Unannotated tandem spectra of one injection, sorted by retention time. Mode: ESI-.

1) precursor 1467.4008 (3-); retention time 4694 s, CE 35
<mz>1295.6157 1310.1976 1350.9810 1422.4401 1428.5050 1432.3489 1437.1024 1438.3361 1443.0443 1447.1039 1452.9238 1829.0350 1944.2156 1965.7545</mz>
<I>15 9 7 9 10 10 12 100 40 43 12 6 8 8</I>

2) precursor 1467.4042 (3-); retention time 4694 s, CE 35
<mz>1285.6522 1295.9326 1310.4570 1428.6720 1432.1017 1432.9495 1437.4169 1438.6195 1439.3280 1443.3175 1447.4075 1453.2421 1944.2072 1966.3412</mz>
<I>4 17 12 12 4 15 8 100 5 26 31 11 15 12</I>

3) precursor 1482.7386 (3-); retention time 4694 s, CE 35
<mz>775.6403 1238.0120 1332.5325 1462.7634 1833.2555 1869.5935</mz>
<I>15 100 34 56 21 18</I>

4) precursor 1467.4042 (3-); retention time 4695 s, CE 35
<mz>1224.9713 1285.9192 1295.4014 1344.6162 1426.4498 1428.4460 1436.8021 1438.0594 1440.7715 1442.8241 1446.7692 1578.4961 1584.9286 1943.6158</mz>
<I>13 24 24 15 21 13 14 100 15 45 45 9 13 23</I>

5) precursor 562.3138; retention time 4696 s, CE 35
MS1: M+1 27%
<mz>502.3638</mz>
<I>100</I>

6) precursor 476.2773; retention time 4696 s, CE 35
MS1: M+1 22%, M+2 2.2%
<mz>279.2280</mz>
<I>100</I>

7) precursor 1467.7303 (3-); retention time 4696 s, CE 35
<mz>1295.5303 1309.4255 1328.2858 1340.7478 1422.5742 1426.4126 1438.2837 1443.2841 1446.8121 1448.9784 1850.6892 1934.3904 1943.9594 1965.4069</mz>
<I>13 14 17 26 19 28 100 15 29 19 12 13 19 35</I>

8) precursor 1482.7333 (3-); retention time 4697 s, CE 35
<mz>1079.2225</mz>
<I>100</I>

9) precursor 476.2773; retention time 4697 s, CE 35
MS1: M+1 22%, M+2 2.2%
<mz>279.2868 280.2689</mz>
<I>100 19</I>

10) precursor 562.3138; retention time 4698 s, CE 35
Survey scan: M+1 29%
<mz>502.3542</mz>
<I>100</I>

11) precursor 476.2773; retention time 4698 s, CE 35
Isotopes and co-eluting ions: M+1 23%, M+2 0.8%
<mz>279.2428</mz>
<I>100</I>

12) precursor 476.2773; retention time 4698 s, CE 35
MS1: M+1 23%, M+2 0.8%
<mz>279.2823 280.2636</mz>
<I>100 18</I>

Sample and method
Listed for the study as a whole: Petroselinum crispum, blank sample
Mass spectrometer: LTQ-FT (Thermo Fisher Scientific)
This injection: treatment: cultivation shelf grown, 34S labeled; cultivar: Paramount; tissue: shoot; organism: Petroselinum crispum
Data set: LC-MS analysis of parsley
